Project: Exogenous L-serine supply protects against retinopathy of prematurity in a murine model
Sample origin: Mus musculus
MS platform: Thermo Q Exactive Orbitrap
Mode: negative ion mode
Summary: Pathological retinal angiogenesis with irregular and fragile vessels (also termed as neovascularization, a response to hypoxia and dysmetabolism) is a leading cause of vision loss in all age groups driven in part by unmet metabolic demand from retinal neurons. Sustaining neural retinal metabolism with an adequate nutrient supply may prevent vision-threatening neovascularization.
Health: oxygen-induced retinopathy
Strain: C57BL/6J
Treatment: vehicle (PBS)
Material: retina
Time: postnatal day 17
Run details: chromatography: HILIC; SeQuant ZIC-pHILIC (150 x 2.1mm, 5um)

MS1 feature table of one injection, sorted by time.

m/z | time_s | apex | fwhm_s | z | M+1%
107.0431 | 1017 | 2.0e4 | 70 | - | -
485.1329 | 1019 | 3.6e4 | 42 | - | -
94.9629 | 1020 | 2.3e4 | 11 | - | -
150.0658 | 1020 | 1.4e4 | 69 | - | -
317.8729 | 1025 | 3.0e4 | 11 | - | -
339.8548 | 1027 | 1.2e4 | 8 | - | -
208.9333 | 1028 | 2.2e4 | 72 | - | -
158.9239 | 1030 | 5.3e4 | 23 | - | -
166.0529 | 1031 | 3.7e4 | 101 | - | -
94.9965 | 1035 | 1.7e4 | 14 | - | -
146.0444 | 1036 | 2.2e4 | 32 | - | -
216.9206 | 1045 | 1.7e4 | 39 | - | -
156.9428 | 1046 | 4.9e4 | 33 | - | -
94.9964 | 1046 | 2.6e4 | 7 | - | -
174.9456 | 1048 | 9.2e4 | 14 | - | -
172.9151 | 1048 | 1.7e4 | 32 | - | -
123.9007 | 1049 | 6.4e4 | 159 | - | -
94.9623 | 1049 | 3.2e4 | 46 | - | -
183.9986 | 1050 | 1.4e4 | 73 | - | -
136.9351 | 1057 | 1.3e4 | 43 | - | -
157.0506 | 1061 | 1.4e4 | 11 | - | -
107.0349 | 1063 | 1.1e5 | 7 | - | -
174.9455 | 1063 | 7.5e4 | 14 | - | -
94.9629 | 1063 | 2.5e4 | 8 | - | -
128.0339 | 1064 | 3.0e4 | 182 | - | -
293.8900 | 1068 | 2.4e4 | 67 | - | -
172.9156 | 1068 | 2.0e4 | 12 | - | -
78.9578 | 1070 | 1.0e5 | 73 | - | -
94.9963 | 1071 | 3.2e4 | 7 | - | -
370.8677 | 1071 | 2.0e4 | 65 | - | -
172.9987 | 1071 | 1.6e4 | 10 | - | -
136.9351 | 1071 | 1.6e4 | 34 | - | -
176.9278 | 1074 | 1.7e4 | 130 | - | -
168.9473 | 1075 | 1.9e4 | 225 | - | -
94.9630 | 1081 | 2.0e4 | 6 | - | -
310.9010 | 1082 | 8.4e4 | 67 | - | -
198.8636 | 1085 | 2.1e4 | 187 | - | -
329.0292 | 1086 | 4.2e4 | 9 | 1 | 18
164.0102 | 1086 | 1.8e4 | 8 | 2 | 21
142.0152 | 1086 | 1.4e4 | 8 | - | -
196.0515 | 1086 | 1.2e4 | 7 | - | -
94.9629 | 1088 | 2.8e4 | 7 | - | -
214.8316 | 1089 | 1.8e4 | 96 | - | -
94.9958 | 1090 | 3.5e4 | 28 | - | -
172.9972 | 1090 | 1.9e4 | 45 | - | -
125.8976 | 1090 | 1.8e4 | 43 | - | -
94.9622 | 1094 | 3.7e4 | 12 | - | -
172.9149 | 1094 | 2.2e4 | 9 | - | -
281.1067 | 1094 | 1.1e4 | 26 | - | -
194.8673 | 1095 | 1.1e5 | 178 | - | -
196.8655 | 1095 | 9.0e4 | 185 | - | -
123.9007 | 1095 | 8.6e4 | 69 | - | -
156.9427 | 1095 | 6.9e4 | 94 | - | -
147.0284 | 1095 | 2.6e4 | 36 | - | -
203.8330 | 1095 | 2.3e4 | 65 | - | -
205.8313 | 1095 | 1.9e4 | 63 | - | -
154.0607 | 1097 | 1.9e4 | 36 | - | -
118.0495 | 1097 | 1.2e4 | 42 | - | -
187.1074 | 1099 | 2.3e4 | 36 | 1 | 13
212.8335 | 1099 | 2.0e4 | 117 | - | -
195.0496 | 1100 | 7.5e4 | 132 | - | -
449.1038 | 1100 | 3.8e4 | 9 | 1 | 20
184.9929 | 1100 | 2.2e4 | 54 | - | -
221.0294 | 1102 | 4.7e4 | 57 | 1 | 7
167.9819 | 1102 | 3.1e4 | 261 | - | -
168.9792 | 1102 | 2.1e4 | 254 | - | -
148.9717 | 1102 | 1.8e4 | 221 | - | -
178.9823 | 1103 | 4.7e4 | 76 | - | -
197.9925 | 1103 | 3.1e4 | 90 | - | -
174.9607 | 1103 | 3.1e4 | 272 | - | -
198.9897 | 1103 | 2.4e4 | 65 | - | -
263.0961 | 1103 | 1.6e4 | 24 | - | -
94.9963 | 1104 | 3.6e4 | 15 | - | -
120.0189 | 1104 | 3.1e4 | 45 | - | -
96.9683 | 1106 | 9.0e4 | 10 | - | -
172.9985 | 1106 | 1.9e4 | 24 | - | -
137.0262 | 1107 | 1.8e4 | 161 | - | -
256.9599 | 1109 | 3.5e4 | 262 | - | -
94.9957 | 1112 | 3.3e4 | 14 | - | -
135.0284 | 1113 | 2.8e4 | 148 | - | -
244.9598 | 1113 | 2.7e4 | 251 | - | -
94.9623 | 1116 | 3.5e4 | 21 | - | -
172.9150 | 1116 | 2.4e4 | 26 | - | -
156.9501 | 1116 | 1.5e4 | 232 | - | -
131.0349 | 1117 | 2.6e4 | 5 | - | -
118.0397 | 1117 | 1.3e4 | 12 | - | -
90.0085 | 1117 | 1.3e4 | 6 | - | -
147.0662 | 1117 | 1.1e4 | 11 | - | -
171.0663 | 1118 | 1.3e4 | 9 | - | -
145.0506 | 1122 | 2.8e4 | 12 | - | -
92.0241 | 1122 | 1.9e4 | 11 | - | -
108.0190 | 1122 | 1.5e4 | 11 | - | -
226.9492 | 1122 | 1.3e4 | 238 | - | -
136.9351 | 1125 | 1.7e4 | 49 | - | -
362.8208 | 1128 | 1.2e4 | 9 | - | -
318.8569 | 1129 | 7.2e4 | 12 | - | -
340.8388 | 1129 | 1.6e4 | 14 | - | -
174.9455 | 1131 | 5.1e4 | 41 | - | -
94.9627 | 1132 | 3.4e4 | 20 | - | -
118.9169 | 1132 | 3.4e4 | 46 | - | -
94.9962 | 1135 | 3.4e4 | 20 | - | -
116.9503 | 1135 | 1.2e4 | 22 | - | -
197.9018 | 1140 | 1.3e4 | 65 | - | -
78.9578 | 1141 | 7.8e4 | 19 | - | -
116.9495 | 1141 | 1.2e4 | 8 | - | -
235.9523 | 1143 | 2.1e4 | 169 | - | -
85.9983 | 1143 | 1.4e4 | 46 | - | -
131.0348 | 1145 | 1.5e4 | 12 | - | -
94.9958 | 1148 | 3.3e4 | 21 | - | -
116.9499 | 1148 | 1.8e4 | 19 | - | -
176.8938 | 1148 | 1.8e4 | 48 | - | -
172.9975 | 1148 | 1.7e4 | 19 | - | -
177.9016 | 1148 | 1.6e4 | 52 | - | -
194.9535 | 1148 | 1.2e4 | 30 | - | -
99.9245 | 1151 | 6.8e4 | 103 | - | -
273.8899 | 1151 | 3.5e4 | 121 | - | -
143.9142 | 1151 | 2.5e4 | 131 | - | -
136.9350 | 1151 | 1.7e4 | 18 | - | -
236.9515 | 1152 | 3.1e4 | 112 | - | -
116.9040 | 1152 | 1.7e4 | 15 | - | -
96.9683 | 1154 | 8.5e4 | 51 | - | -
216.9205 | 1155 | 1.2e4 | 42 | - | -
118.9314 | 1157 | 1.3e4 | 67 | - | -
255.8793 | 1157 | 1.2e4 | 106 | - | -
156.9427 | 1158 | 5.6e4 | 33 | - | -
145.0505 | 1158 | 1.8e4 | 33 | - | -
174.9455 | 1165 | 4.1e4 | 80 | - | -
172.9980 | 1165 | 1.7e4 | 21 | - | -
194.9540 | 1165 | 1.3e4 | 17 | - | -
96.9683 | 1166 | 7.6e4 | 12 | - | -
118.9255 | 1170 | 4.4e4 | 95 | - | -
196.9013 | 1172 | 3.9e4 | 65 | - | -
116.9042 | 1172 | 1.7e4 | 29 | - | -
94.9627 | 1173 | 3.3e4 | 18 | - | -
273.8821 | 1173 | 3.1e4 | 94 | - | -
176.8938 | 1173 | 1.8e4 | 48 | - | -
172.9988 | 1173 | 1.2e4 | 7 | - | -
192.9100 | 1174 | 7.0e4 | 109 | - | -
147.0284 | 1174 | 1.7e4 | 19 | - | -
194.8552 | 1174 | 1.2e4 | 29 | - | -
150.9366 | 1176 | 1.9e4 | 199 | - | -
177.9017 | 1176 | 1.7e4 | 55 | - | -
114.9328 | 1177 | 7.6e4 | 96 | - | -
96.9683 | 1177 | 7.4e4 | 8 | - | -
78.9578 | 1177 | 6.8e4 | 25 | - | -
196.9032 | 1177 | 2.2e4 | 79 | - | -
94.9959 | 1179 | 3.5e4 | 21 | - | -
196.9086 | 1180 | 2.0e4 | 95 | - | -
96.9683 | 1191 | 7.7e4 | 91 | - | -
176.9278 | 1191 | 2.4e4 | 68 | - | -
350.8594 | 1191 | 2.0e4 | 98 | - | -
274.8794 | 1192 | 1.4e4 | 109 | - | -
254.9055 | 1192 | 1.4e4 | 184 | - | -
137.0262 | 1195 | 1.8e4 | 66 | - | -
134.9717 | 1196 | 4.8e4 | 279 | - | -
228.9142 | 1196 | 2.0e4 | 196 | - | -
268.9069 | 1196 | 1.4e4 | 117 | - | -
78.9578 | 1198 | 5.4e4 | 105 | - | -
195.9380 | 1198 | 1.2e4 | 173 | - | -
334.9373 | 1199 | 1.5e4 | 83 | - | -
218.9749 | 1202 | 1.4e4 | 144 | - | -
136.9351 | 1205 | 1.5e4 | 48 | - | -
293.8900 | 1206 | 3.0e4 | 131 | - | -
172.9161 | 1206 | 2.1e4 | 33 | - | -
147.0283 | 1208 | 1.5e4 | 6 | - | -
156.9426 | 1209 | 5.8e4 | 33 | - | -
304.9267 | 1209 | 2.7e4 | 138 | - | -
370.8676 | 1210 | 2.1e4 | 119 | 1 | 27
172.9970 | 1210 | 1.9e4 | 31 | - | -
311.9005 | 1210 | 1.7e4 | 136 | 1 | 18
216.9205 | 1212 | 1.4e4 | 53 | - | -
294.8869 | 1215 | 1.9e4 | 97 | - | -
147.0284 | 1215 | 1.9e4 | 21 | - | -
178.9823 | 1216 | 3.0e4 | 101 | - | -
208.9333 | 1219 | 1.5e4 | 142 | - | -
136.9351 | 1221 | 1.9e4 | 68 | - | -
234.9202 | 1224 | 3.8e4 | 256 | - | -
210.9125 | 1224 | 2.0e4 | 151 | - | -
156.9427 | 1228 | 5.9e4 | 35 | - | -
131.0812 | 1231 | 9.8e4 | 24 | 1 | 6
94.9623 | 1233 | 3.6e4 | 14 | - | -
172.9151 | 1234 | 2.5e4 | 49 | - | -
233.9230 | 1235 | 6.2e4 | 264 | - | -
250.9052 | 1235 | 1.2e4 | 72 | - | -
94.9628 | 1237 | 3.2e4 | 10 | - | -
398.8233 | 1237 | 1.3e4 | 12 | - | -
172.9977 | 1238 | 1.9e4 | 29 | - | -
216.9205 | 1240 | 1.4e4 | 43 | - | -
120.0189 | 1241 | 2.9e4 | 69 | - | -
176.9278 | 1241 | 2.1e4 | 62 | - | -
188.9643 | 1242 | 2.6e4 | 272 | - | -
145.0506 | 1245 | 1.8e4 | 12 | - | -
94.9622 | 1246 | 3.3e4 | 11 | - | -
156.9427 | 1251 | 4.7e4 | 25 | - | -
94.9960 | 1251 | 3.6e4 | 25 | - | -
222.9256 | 1253 | 1.2e4 | 59 | - | -
313.9298 | 1255 | 1.6e4 | 186 | - | -
94.9628 | 1256 | 3.3e4 | 10 | - | -
156.9536 | 1257 | 3.1e4 | 169 | - | -
222.9136 | 1263 | 3.6e4 | 170 | - | -
